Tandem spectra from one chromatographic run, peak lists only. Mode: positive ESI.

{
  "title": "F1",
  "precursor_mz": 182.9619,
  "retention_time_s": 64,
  "mzs": [82.9824,97.9705,105.0025,108.9630,109.9610,110.9588,116.9872,126.9702,131.9896,134.9981,136.9971,144.9970,153.0087,154.0169,155.9974,162.9943,163.9926,168.0257],
  "intensities": [10,18,25,27,8,16,8,24,8,19,12,9,18,10,10,100,35,9]
}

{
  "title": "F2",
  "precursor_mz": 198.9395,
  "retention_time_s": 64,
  "mzs": [54.0067,80.9479,84.9595,90.9473,102.9700,102.9883,115.0399,120.9782,126.9880,128.9504,130.0171,136.0555,143.9491,146.9623,160.9579,171.9730,182.9643,190.9913],
  "intensities": [12,7,100,15,15,14,11,7,12,10,8,8,7,18,12,8,6,10]
}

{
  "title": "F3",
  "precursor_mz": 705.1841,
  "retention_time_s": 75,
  "mzs": [122.9241,188.9437,204.9178,315.9039,316.9149,320.8680,336.8430,345.8823,355.8920,436.8202,438.8743,470.9525,472.8309,532.8904,537.7985,543.1334,544.1482,705.1885],
  "intensities": [5,6,5,5,4,6,5,5,6,5,5,4,5,4,5,31,7,100]
}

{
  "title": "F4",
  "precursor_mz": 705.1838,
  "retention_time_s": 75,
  "mzs": [122.9243,124.9204,166.9517,180.9894,204.9192,208.9057,261.9218,274.8746,350.8682,403.3693,471.0467,487.0219,543.1299,544.1405,545.1279,555.0091,576.9850,705.1864],
  "intensities": [7,5,6,4,5,5,5,6,4,5,7,8,20,5,6,5,6,100]
}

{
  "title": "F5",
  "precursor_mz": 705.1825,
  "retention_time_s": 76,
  "mzs": [120.9656,122.9244,124.9217,165.9881,180.9329,219.0281,234.9306,272.8993,308.8957,419.0314,423.0778,474.8510,509.0076,543.1296,545.1291,555.0150,570.9807,705.1830],
  "intensities": [9,29,7,10,7,7,9,6,8,10,7,6,6,58,15,12,8,100]
}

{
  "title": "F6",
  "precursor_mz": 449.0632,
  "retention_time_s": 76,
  "mzs": [106.9502,122.9244,180.9766,181.9764,185.0409,202.8817,203.0469,212.9546,212.9839,226.9798,240.9964,329.0126,365.1058,380.9584,381.0773,382.0749,383.0848,405.0519],
  "intensities": [8,13,15,10,11,11,9,45,9,12,12,9,80,9,100,12,15,9]
}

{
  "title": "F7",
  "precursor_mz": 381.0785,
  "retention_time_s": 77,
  "mzs": [45.0543,104.1095,106.9501,122.9224,201.0199,203.0161,212.9577,219.0278,220.0253,245.9227,250.9043,311.9241,381.0812],
  "intensities": [4,3,6,3,8,8,8,12,4,2,3,2,100]
}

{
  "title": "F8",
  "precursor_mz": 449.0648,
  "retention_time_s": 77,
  "mzs": [84.0809,150.9779,190.9190,203.0501,212.9552,214.9492,226.9828,277.8597,280.8154,280.9491,287.0090,311.9450,365.1060,366.1142,381.0788,381.2679,382.0806,403.0541],
  "intensities": [8,8,6,7,9,11,6,8,8,7,6,9,66,10,100,6,11,15]
}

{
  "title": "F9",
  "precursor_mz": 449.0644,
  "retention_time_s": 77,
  "mzs": [78.9570,112.8956,180.9763,181.9780,203.0635,210.9855,212.9566,226.9808,228.9763,237.0245,283.0064,364.9070,365.1074,366.1075,381.0788,382.0876,383.0768,403.0595],
  "intensities": [11,9,14,10,15,18,13,19,19,10,12,10,100,12,96,12,13,18]
}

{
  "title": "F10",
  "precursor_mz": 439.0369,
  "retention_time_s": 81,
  "mzs": [79.9653,96.9214,98.9180,140.0712,181.0280,185.0426,203.0529,216.9514,219.0324,240.9899,263.0664,274.0815,292.0511,321.0566,348.9692,365.1049,366.1085,381.0786],
  "intensities": [3,100,21,3,3,3,6,3,3,3,3,3,3,3,3,28,7,14]
}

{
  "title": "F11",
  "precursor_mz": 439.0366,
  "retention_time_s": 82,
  "mzs": [82.9964,96.9216,98.9186,145.0455,148.0094,158.0279,174.9836,181.9758,185.0394,203.0549,213.0432,216.9508,232.0375,297.0596,365.1046,366.1073,381.0794,383.0742],
  "intensities": [5,100,30,5,5,5,6,5,5,9,5,6,5,5,56,10,27,6]
}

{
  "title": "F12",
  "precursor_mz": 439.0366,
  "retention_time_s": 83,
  "mzs": [96.9214,98.9180,112.8978,126.9938,159.0309,162.0340,167.0198,186.9453,203.0505,218.9675,242.9640,297.0615,311.0223,318.9650,352.9855,365.1086,381.0783,382.0821],
  "intensities": [100,27,4,4,4,5,3,3,8,4,3,5,4,3,4,24,22,5]
}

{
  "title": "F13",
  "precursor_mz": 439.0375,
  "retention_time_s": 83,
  "mzs": [96.9215,98.9197,109.0282,171.9981,179.0443,192.9726,201.0067,203.0515,232.0298,261.0364,269.6984,276.9726,293.0217,365.1055,366.1089,381.0793,382.0807,383.0712],
  "intensities": [100,32,3,5,3,3,3,14,4,4,3,4,4,49,8,20,6,5]
}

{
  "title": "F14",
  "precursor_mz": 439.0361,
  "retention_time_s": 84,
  "mzs": [79.0731,96.9218,98.9189,130.0473,149.0134,156.9521,184.0224,187.0382,188.0097,202.0198,203.0513,217.0399,261.0335,284.0523,365.1029,366.1118,381.0827,403.0515],
  "intensities": [6,100,37,5,7,5,8,6,6,6,15,7,6,6,43,7,29,7]
}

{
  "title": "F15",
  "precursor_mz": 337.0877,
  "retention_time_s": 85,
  "mzs": [101.0088,103.0224,111.0051,113.0088,119.0208,123.0044,131.0169,155.0160,156.0209,171.0127,172.9974,173.0295,185.9733,217.0171,218.0194,219.0303,229.0172,249.0495],
  "intensities": [23,14,15,61,21,50,28,32,13,18,16,30,13,100,17,22,44,16]
}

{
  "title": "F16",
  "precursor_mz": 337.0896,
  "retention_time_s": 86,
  "mzs": [82.9968,101.0085,111.0020,123.0019,127.0233,131.0177,139.0241,145.0342,155.0177,167.0204,199.0085,211.0048,213.0115,217.0204,218.0209,229.0162,231.0354,235.0341],
  "intensities": [20,29,17,15,16,18,12,28,27,14,12,19,14,100,18,24,15,13]
}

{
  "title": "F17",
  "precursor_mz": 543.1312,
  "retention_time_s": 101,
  "mzs": [147.9794,174.9687,185.9603,199.9734,267.9613,277.0047,335.9110,364.0050,381.0799,382.0212,382.0776,471.1177,543.1345],
  "intensities": [6,6,6,7,4,3,4,5,8,3,5,3,100]
}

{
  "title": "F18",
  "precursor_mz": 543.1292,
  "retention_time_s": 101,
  "mzs": [101.9748,167.0356,169.9670,181.0485,191.9859,213.9917,382.0233,382.0797,452.8872,465.1891,527.1421,543.1317],
  "intensities": [4,5,8,8,8,7,12,6,4,6,3,100]
}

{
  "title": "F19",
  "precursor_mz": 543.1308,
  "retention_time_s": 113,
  "mzs": [158.9697,169.9649,183.9711,216.9774,241.8972,260.9925,380.0250,382.0105,543.1317],
  "intensities": [5,4,6,6,5,10,4,10,100]
}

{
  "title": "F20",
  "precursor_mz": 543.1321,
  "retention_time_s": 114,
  "mzs": [97.0277,113.0561,168.9559,169.9907,175.9723,197.9578,209.0067,211.9812,216.0137,245.0482,252.9974,277.0007,287.9884,290.0028,362.0336,381.0768,541.1279,543.1321],
  "intensities": [6,9,6,7,7,5,4,5,8,5,6,5,5,5,6,14,5,100]
}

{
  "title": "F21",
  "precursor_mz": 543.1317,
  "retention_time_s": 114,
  "mzs": [146.9713,155.0150,155.9274,185.9643,186.9655,198.9599,215.9782,233.8958,253.9765,259.9554,265.9840,275.9874,301.9496,336.0144,364.0083,382.0221,471.0923,543.1314],
  "intensities": [7,11,8,9,7,6,7,12,7,6,7,9,6,14,8,26,7,100]
}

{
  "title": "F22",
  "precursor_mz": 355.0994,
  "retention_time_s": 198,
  "mzs": [100.9302,177.0267,191.0489,192.0372,193.0579,203.0725,215.0677,225.0191,273.0936,281.0984,287.2876,324.0842,326.0955,328.1311,355.1012],
  "intensities": [5,8,12,34,9,6,10,9,10,8,9,15,6,8,100]
}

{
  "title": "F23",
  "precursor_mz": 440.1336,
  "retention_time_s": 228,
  "mzs": [93.0579,97.0297,122.0585,131.0448,150.0547,167.0316,175.0330,193.0714,194.9740,200.0688,209.0394,239.0553,260.0977,263.0538,273.0567,273.0777,287.0601,288.0834],
  "intensities": [8,10,5,8,100,7,7,7,6,5,7,6,7,6,8,9,5,8]
}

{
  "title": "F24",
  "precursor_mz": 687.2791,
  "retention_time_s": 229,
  "mzs": [85.0287,145.0789,159.0952,188.0687,189.0754,190.0733,205.0959,206.0942,245.9948,280.9407,334.9976,372.9273,464.0661,477.9070,640.0932],
  "intensities": [9,10,11,100,22,8,67,8,10,5,7,8,10,11,5]
}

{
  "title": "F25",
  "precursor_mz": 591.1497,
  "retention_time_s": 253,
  "mzs": [121.0302,124.9895,139.0391,149.0242,163.0396,164.0420,165.0684,190.0544,243.0783,245.0428,246.0421,269.0456,273.0693,287.0542,301.0739,347.0260,439.1077,591.1515],
  "intensities": [8,8,100,12,16,9,10,12,8,11,8,9,8,20,17,8,15,15]
}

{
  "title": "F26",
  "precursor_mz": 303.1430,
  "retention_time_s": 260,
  "mzs": [78.0479,81.0679,105.0436,113.0328,123.0423,132.0617,147.0774,148.0352,149.0582,151.0364,152.0488,161.0564,167.0696,168.0697,178.0448,181.0894,252.0475,284.0804],
  "intensities": [7,6,10,5,17,5,5,5,5,7,7,6,100,12,5,6,11,7]
}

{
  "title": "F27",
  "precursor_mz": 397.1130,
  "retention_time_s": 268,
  "mzs": [62.0597,81.0318,107.0566,145.9959,163.0736,164.0313,178.0492,189.0549,189.0939,190.0558,199.1010,199.9040,217.0484,217.1232,218.0537,235.0575,236.0611,379.1052],
  "intensities": [7,7,8,5,6,7,6,100,3,14,5,5,87,4,16,28,21,6]
}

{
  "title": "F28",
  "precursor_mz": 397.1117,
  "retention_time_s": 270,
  "mzs": [56.0801,70.0685,97.0301,131.0488,146.1112,189.0542,190.0577,193.9673,201.8343,217.0495,217.1023,218.0493,235.0626,236.0666,248.0681,257.9834,264.0802,310.0447],
  "intensities": [3,4,4,3,4,100,10,3,4,74,3,10,48,6,3,4,3,5]
}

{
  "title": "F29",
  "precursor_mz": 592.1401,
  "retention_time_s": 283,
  "mzs": [139.0361,150.0530,163.0388,175.0370,179.0370,201.0585,233.0392,245.0076,257.0402,288.0825,289.0630,302.0730,308.0679,423.1342,445.0932,453.0898],
  "intensities": [11,100,9,13,9,10,6,9,8,9,5,7,8,13,7,5]
}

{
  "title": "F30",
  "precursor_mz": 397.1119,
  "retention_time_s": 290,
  "mzs": [83.0495,107.0880,136.0811,145.0380,146.9380,151.0385,153.0215,161.0567,190.0628,191.0693,193.0494,195.0539,207.0897,217.0488,235.0607,235.1064,236.0643,395.1296],
  "intensities": [2,2,2,2,2,16,2,3,9,5,5,1,1,6,100,2,18,2]
}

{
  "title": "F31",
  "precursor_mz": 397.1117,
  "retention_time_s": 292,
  "mzs": [97.0298,111.0063,117.0694,123.0431,149.0590,151.0389,153.0162,161.0601,176.0490,190.0612,191.0704,192.0723,193.0466,217.0502,235.0598,236.0633,237.0684,343.6640],
  "intensities": [2,3,3,2,2,11,3,6,3,13,8,3,7,7,100,17,3,2]
}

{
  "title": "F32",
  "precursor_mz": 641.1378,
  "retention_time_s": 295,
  "mzs": [85.0302,109.0240,113.0218,137.0574,159.0294,177.0428,180.0750,219.0258,284.1365,289.0717,303.0507,304.0569,401.1281,416.9168,465.0986,465.1382,466.1040,639.2088],
  "intensities": [13,7,24,7,6,5,5,6,4,6,100,22,5,7,19,5,13,6]
}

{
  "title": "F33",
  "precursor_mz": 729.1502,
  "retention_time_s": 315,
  "mzs": [123.0427,151.0388,153.0172,245.0420,247.0594,259.0619,271.0592,287.0566,289.0641,291.0838,313.0685,411.1058,412.1091,419.0765,453.0998,559.1217,603.1101,619.1088],
  "intensities": [13,13,100,13,19,10,19,14,10,7,7,24,10,13,7,7,7,7]
}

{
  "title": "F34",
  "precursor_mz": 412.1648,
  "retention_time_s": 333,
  "mzs": [111.0829,133.0938,181.0618,185.0385,187.0405,231.1148,273.0812,281.0899,322.2425,402.1373,412.1643],
  "intensities": [11,7,8,6,7,11,9,9,9,10,100]
}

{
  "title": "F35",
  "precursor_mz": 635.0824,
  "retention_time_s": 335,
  "mzs": [123.0437,195.9793,210.9706,316.0076,317.0086,318.0268,329.0037,343.9980,345.0056,347.0047,363.0130,364.0201,482.0259,483.0388,484.0450,497.0544,500.0480,635.0904],
  "intensities": [8,10,9,8,17,7,16,58,100,8,12,8,16,22,7,16,12,7]
}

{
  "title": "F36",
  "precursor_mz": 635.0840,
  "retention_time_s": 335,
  "mzs": [123.0425,204.9720,210.9694,236.9902,299.0007,301.9846,314.9965,315.9979,317.0139,334.0693,344.0015,345.0056,357.0030,363.0145,482.0271,483.0388,484.0362,497.0506],
  "intensities": [25,11,13,8,10,16,10,9,13,8,59,100,11,16,15,25,14,30]
}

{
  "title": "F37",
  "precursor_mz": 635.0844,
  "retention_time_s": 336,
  "mzs": [194.9780,233.9719,279.0861,301.9855,314.9937,316.0072,317.0141,323.0530,328.0011,343.9973,345.0034,346.0124,357.0016,362.0087,482.0298,483.0396,484.0429,497.0509],
  "intensities": [12,12,13,17,30,11,11,11,15,100,77,32,13,12,34,41,12,30]
}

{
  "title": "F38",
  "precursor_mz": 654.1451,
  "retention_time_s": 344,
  "mzs": [123.0440,124.0484,127.0378,135.0442,139.0394,153.0190,163.0383,165.0222,167.0384,171.0292,247.0613,273.0822,290.0702,291.0873,344.0581,393.0654,440.1049,560.6088],
  "intensities": [100,11,41,13,26,22,15,11,11,13,16,12,12,24,12,12,12,11]
}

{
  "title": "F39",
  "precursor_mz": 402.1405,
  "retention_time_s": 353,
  "mzs": [85.0263,85.0644,109.0418,113.0620,145.0459,153.0556,161.0937,163.0391,164.0459,177.0541,178.0564,181.0509,205.0519,206.0500,207.0648,223.0603,224.0628,235.0627],
  "intensities": [11,14,10,14,9,14,9,24,12,79,13,10,18,22,10,100,20,12]
}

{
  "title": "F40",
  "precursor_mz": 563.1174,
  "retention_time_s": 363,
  "mzs": [113.1078,123.0434,135.0423,153.0191,161.0580,163.0386,189.0562,197.0633,231.0698,241.0463,247.0607,259.0589,260.0624,271.0626,285.0726,393.0972,411.1107,412.1061],
  "intensities": [7,22,8,14,14,13,14,8,7,8,10,100,9,25,9,38,14,9]
}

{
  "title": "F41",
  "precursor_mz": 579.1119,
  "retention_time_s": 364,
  "mzs": [111.0082,123.0436,127.0379,135.0447,139.0379,161.0585,163.0394,191.0355,233.0427,247.0602,257.0440,287.0520,289.0715,291.0857,409.0918,410.0916,427.0977,579.1177],
  "intensities": [21,66,83,28,48,18,60,29,19,44,40,33,59,19,100,20,21,29]
}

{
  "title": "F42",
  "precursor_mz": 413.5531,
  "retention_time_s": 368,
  "mzs": [123.0455,127.0383,139.0417,153.0178,154.0197,164.0405,169.8667,191.0279,206.9774,221.1555,236.0531,237.9572,241.0476,307.0282,308.0210,326.9948,345.9805,357.9792],
  "intensities": [12,11,18,100,15,13,8,8,14,9,8,11,10,11,11,9,11,10]
}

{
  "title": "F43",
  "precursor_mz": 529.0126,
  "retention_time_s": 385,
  "mzs": [85.0265,142.9846,153.0168,154.0246,186.9871,191.0754,209.0072,215.0352,217.0513,243.0277,258.9786,270.9680,271.0233,317.0316,326.9634,335.0048,335.0362,336.0468],
  "intensities": [12,12,59,13,13,11,12,20,12,21,12,14,99,100,12,12,27,13]
}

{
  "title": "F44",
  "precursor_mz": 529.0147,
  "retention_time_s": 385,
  "mzs": [125.0249,129.0013,153.0174,172.0454,173.0246,216.0324,241.0478,260.9770,271.0239,272.0309,286.0318,288.9738,302.9548,305.9669,316.9724,317.0300,326.9642,335.0419],
  "intensities": [14,13,100,13,15,12,12,17,62,17,10,19,12,13,15,75,17,27]
}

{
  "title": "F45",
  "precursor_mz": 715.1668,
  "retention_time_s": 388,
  "mzs": [123.0444,127.0395,135.0438,137.0237,139.0394,151.0380,163.0394,247.0636,271.0616,273.0816,275.0528,287.0507,289.0702,290.0746,301.0723,409.0882,427.1005,715.1653],
  "intensities": [78,100,14,26,44,23,38,16,17,22,16,27,38,21,19,20,21,30]
}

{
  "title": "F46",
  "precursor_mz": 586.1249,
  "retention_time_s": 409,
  "mzs": [107.0107,123.0464,127.0380,139.0426,151.0378,153.0181,154.0201,155.0789,163.0380,165.0570,167.0395,245.0468,259.0538,277.0650,283.0603,289.0760,434.0883,561.0939],
  "intensities": [11,9,27,10,9,100,12,9,18,14,12,10,11,10,14,11,10,10]
}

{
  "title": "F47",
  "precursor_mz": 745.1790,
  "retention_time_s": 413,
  "mzs": [123.0447,127.0384,128.0414,139.0393,151.0378,163.0397,167.0344,233.0456,247.0600,258.0439,269.0493,271.0611,275.0558,287.0570,288.0642,289.0719,427.0973,458.1130],
  "intensities": [53,100,21,27,18,29,34,19,16,13,12,33,21,28,11,25,15,18]
}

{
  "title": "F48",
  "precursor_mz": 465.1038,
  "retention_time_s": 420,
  "mzs": [85.0289,88.9581,97.0256,101.0240,111.0111,115.0367,127.0383,133.0250,133.0638,163.0369,165.0204,201.0530,214.0610,221.0593,296.0639,303.0482,304.0561,311.0497],
  "intensities": [8,10,6,6,7,6,11,5,5,6,7,5,5,6,5,100,19,6]
}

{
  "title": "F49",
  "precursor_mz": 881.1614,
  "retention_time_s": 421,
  "mzs": [123.0446,139.0392,153.0177,191.0698,247.0575,259.0626,271.0587,295.0578,303.0473,393.0860,407.0749,409.0923,423.0753,441.0826,442.0833,541.1094,563.1093,711.1199],
  "intensities": [15,9,100,7,11,8,70,6,8,7,6,9,8,14,11,9,14,7]
}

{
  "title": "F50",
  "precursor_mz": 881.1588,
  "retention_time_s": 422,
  "mzs": [123.0431,139.0363,151.0388,153.0179,271.0607,273.0736,283.0623,287.0567,295.0623,303.0487,331.0413,391.0867,393.0981,409.0898,441.0845,441.2186,563.1156,881.1676],
  "intensities": [10,6,7,100,40,4,5,13,8,6,8,5,6,12,12,5,4,5]
}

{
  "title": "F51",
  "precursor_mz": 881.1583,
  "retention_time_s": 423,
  "mzs": [123.0443,152.0462,153.0179,259.0599,271.0601,272.0646,287.0495,391.0760,409.0860,421.0927,433.0849,441.0824,442.0890,443.0955,541.1162,635.1010,711.1271,712.1360],
  "intensities": [16,5,100,4,33,6,9,8,10,6,8,11,4,4,5,4,8,4]
}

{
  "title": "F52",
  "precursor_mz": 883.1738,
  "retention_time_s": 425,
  "mzs": [100.0143,151.0374,153.0187,154.0222,247.0651,259.0596,271.0606,272.0618,283.0622,287.0556,299.0569,318.0593,393.0938,410.0967,421.0971,441.0799,443.1021,712.1440],
  "intensities": [15,12,100,13,13,30,76,25,17,14,12,11,11,17,15,20,13,15]
}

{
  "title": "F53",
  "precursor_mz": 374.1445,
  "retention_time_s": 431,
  "mzs": [61.0291,121.0258,121.0412,138.0634,146.0473,149.0231,149.1249,150.0243,175.0791,177.0556,190.0920,195.0664,196.0628,239.0670],
  "intensities": [5,4,5,4,7,100,4,8,4,13,3,15,3,5]
}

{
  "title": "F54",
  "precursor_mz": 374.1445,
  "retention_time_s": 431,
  "mzs": [45.0351,69.0353,73.0261,85.0285,87.0422,113.8599,121.0367,133.0553,133.1032,145.0533,149.0237,149.9268,150.0278,177.0543,178.0579,181.0616,195.0643,195.1446],
  "intensities": [3,4,5,3,5,2,7,3,3,5,100,4,10,7,7,2,15,2]
}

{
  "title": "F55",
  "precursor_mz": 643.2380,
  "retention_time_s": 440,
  "mzs": [121.0654,138.0643,149.0591,153.0177,155.0653,167.0703,173.0594,181.0515,182.0520,203.0706,205.0883,206.0921,233.0793,235.0985,287.0574,358.1273,385.1271,643.2408],
  "intensities": [6,7,9,9,10,100,32,36,8,6,6,5,9,12,5,5,12,87]
}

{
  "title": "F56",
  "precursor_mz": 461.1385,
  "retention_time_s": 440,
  "mzs": [107.0479,108.0529,123.0456,219.0685,235.0591,236.0648,265.0752,277.0664,289.0678,294.0518,295.0602,296.0692,297.0765,309.0742,341.1060,425.1248,443.1312,461.1391],
  "intensities": [100,11,20,12,18,13,10,13,10,32,13,12,12,51,27,15,28,59]
}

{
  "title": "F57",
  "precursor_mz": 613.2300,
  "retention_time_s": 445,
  "mzs": [119.0469,123.0416,145.0639,147.0448,162.0684,167.0695,173.0573,175.0729,181.0487,182.0541,205.0867,233.0750,235.0946,300.1031,354.1050,357.1296,385.1259,613.2303],
  "intensities": [10,8,9,17,10,100,31,8,37,8,8,9,20,9,8,7,20,79]
}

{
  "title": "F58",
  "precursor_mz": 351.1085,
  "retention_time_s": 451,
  "mzs": [69.0368,105.0691,107.0864,121.0288,127.0348,147.0418,153.0890,161.0576,172.0452,189.0099,189.0546,190.0637,191.0693,191.9244,225.0920,246.0765],
  "intensities": [10,8,6,36,5,8,8,39,8,9,100,6,8,5,7,6]
}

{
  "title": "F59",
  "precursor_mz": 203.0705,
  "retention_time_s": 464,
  "mzs": [55.0536,78.0470,104.0718,105.0432,107.0477,143.0526,145.0650,159.0436,160.0495,161.0630,164.0431,171.0421,173.0216,175.0746,176.0814,187.0397,189.0634,203.0672],
  "intensities": [14,10,13,16,12,9,39,8,21,10,9,10,10,100,9,10,10,23]
}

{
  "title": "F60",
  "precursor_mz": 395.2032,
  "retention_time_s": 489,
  "mzs": [67.2228,121.0978,144.0453,395.2032],
  "intensities": [8,10,4,100]
}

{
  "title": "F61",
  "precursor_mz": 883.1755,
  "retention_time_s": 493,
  "mzs": [117.9291,120.9668,139.0446,151.0372,153.0180,154.0207,245.0492,247.0583,271.0630,273.0828,287.0596,301.0431,302.1017,409.0944,441.0856,532.1403,562.1328,883.1719],
  "intensities": [7,9,9,12,100,8,9,12,18,10,9,8,7,26,28,7,8,7]
}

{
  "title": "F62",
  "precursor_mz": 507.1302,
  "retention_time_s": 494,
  "mzs": [153.0546,166.8026,182.0539,289.0873,291.1064,317.0788,318.0768,345.0758,346.0816,347.0840,417.1641,431.1643,507.1250],
  "intensities": [5,4,8,4,5,37,3,100,33,3,4,4,10]
}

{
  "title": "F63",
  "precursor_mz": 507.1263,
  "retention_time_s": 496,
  "mzs": [110.0367,153.0167,163.0770,167.0692,199.0813,202.0073,253.0967,275.0407,281.0768,281.0969,285.9691,303.0926,317.0807,318.0871,345.0748,346.0801,347.0828,507.1318],
  "intensities": [4,5,4,5,4,4,3,5,3,3,3,3,36,11,100,18,4,17]
}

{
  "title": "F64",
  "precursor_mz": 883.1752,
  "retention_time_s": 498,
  "mzs": [123.0426,151.0388,153.0184,153.0471,163.0406,247.0605,271.0587,283.0589,287.0544,295.0589,299.0551,331.0475,409.0945,410.0948,419.0802,441.0829,713.1359,883.1790],
  "intensities": [25,8,100,8,11,18,43,8,13,10,10,7,14,6,6,27,6,6]
}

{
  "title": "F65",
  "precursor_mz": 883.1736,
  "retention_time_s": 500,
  "mzs": [123.0446,139.0384,151.0387,153.0177,154.0220,247.0601,271.0600,283.0583,287.0538,295.0594,296.0648,299.0533,331.0435,409.0934,421.0921,441.0805,442.0800,883.1735],
  "intensities": [49,8,9,100,13,24,60,7,11,14,7,9,16,12,11,19,8,14]
}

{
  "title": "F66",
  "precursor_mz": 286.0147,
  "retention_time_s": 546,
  "mzs": [68.9963,72.9364,90.9462,103.0503,115.0542,144.0573,153.0188,216.9943,219.0034,228.9709,244.9891,245.9907,261.9561,261.9935,263.0006,265.0197,272.9955,276.9818],
  "intensities": [24,57,36,29,100,19,23,26,19,50,76,18,20,26,62,18,52,32]
}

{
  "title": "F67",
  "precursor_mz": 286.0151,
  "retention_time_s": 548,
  "mzs": [79.0521,99.0308,111.0070,115.0553,117.0737,119.9395,153.0173,161.0590,207.9455,228.9698,244.9891,257.9683,258.0232,261.9891,263.0013,271.9864,273.9993,276.9816],
  "intensities": [56,30,29,52,29,46,75,31,29,35,100,46,35,38,65,90,44,51]
}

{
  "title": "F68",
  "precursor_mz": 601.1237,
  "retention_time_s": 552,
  "mzs": [80.0197,95.0525,151.0366,153.0183,154.0280,221.0944,237.0495,257.1467,281.0383,281.0587,315.0490,316.0527,345.0630,346.0690,347.0998,431.1013,449.1027,497.0628],
  "intensities": [7,7,7,100,11,8,8,9,8,17,7,8,18,9,8,8,8,13]
}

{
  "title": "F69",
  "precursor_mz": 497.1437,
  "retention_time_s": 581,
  "mzs": [63.9978,91.9997,111.0399,119.0510,127.0380,139.0394,140.0396,147.0430,151.1091,175.0390,179.0715,190.0594,205.0904,207.0625,208.9473,245.0239,251.1687,256.0742],
  "intensities": [7,7,6,6,7,100,17,12,7,10,9,6,6,18,7,6,7,6]
}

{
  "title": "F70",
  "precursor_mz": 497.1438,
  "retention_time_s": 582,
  "mzs": [91.0536,103.0512,103.9060,123.0448,138.9322,139.0395,140.0409,145.0621,147.0433,154.0203,175.0349,181.0478,207.0662,208.0725,235.0737,272.9664,321.0740,335.1147],
  "intensities": [4,5,5,11,6,100,7,5,8,5,8,7,16,7,4,7,7,5]
}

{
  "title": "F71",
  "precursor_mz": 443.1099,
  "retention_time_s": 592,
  "mzs": [55.0566,123.0523,139.0371,151.0758,151.0962,153.0190,154.0203,179.0331,203.0734,263.0663,267.0869,271.0609,273.0522,291.0645,292.0667,303.0669,369.2365,443.1117],
  "intensities": [14,12,17,45,12,77,31,31,12,28,12,16,12,100,23,13,13,24]
}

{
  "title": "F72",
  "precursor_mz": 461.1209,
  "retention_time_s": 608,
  "mzs": [97.0623,123.0445,123.0707,130.0550,137.0571,147.0429,151.0764,153.0502,161.0587,162.0633,175.0738,189.0524,205.1246,266.0905,309.0748,310.0903,339.0953,461.1208],
  "intensities": [7,100,8,5,5,8,22,5,9,5,5,50,7,8,16,6,7,15]
}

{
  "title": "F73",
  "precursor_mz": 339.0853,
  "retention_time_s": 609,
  "mzs": [93.0340,103.0513,115.0525,143.0489,145.0289,150.0296,161.0609,163.0412,177.0540,188.0645,189.0555,189.1056,199.0491,200.0588,233.0539,243.0713,297.0786,321.0768],
  "intensities": [12,12,12,21,12,10,10,10,10,12,100,13,13,10,16,14,13,10]
}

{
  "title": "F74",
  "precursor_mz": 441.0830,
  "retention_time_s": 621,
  "mzs": [59.0801,70.0356,79.0158,79.0531,122.1036,123.0430,135.0439,139.0390,151.0367,151.0717,153.0181,179.0341,197.0618,207.0416,229.0455,271.0624,289.0723,331.0497],
  "intensities": [10,10,13,13,14,11,11,16,16,15,100,23,10,8,9,25,9,19]
}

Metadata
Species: Nepenthes x ventrata
Acquired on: Bruker Daltonics maXis series
Sample: treatment: fed Drosophila melanogaster; method: concentrated injection, positive mode; material: leaf blade; extract: polar (methanol buffer); time: 72 h
Study: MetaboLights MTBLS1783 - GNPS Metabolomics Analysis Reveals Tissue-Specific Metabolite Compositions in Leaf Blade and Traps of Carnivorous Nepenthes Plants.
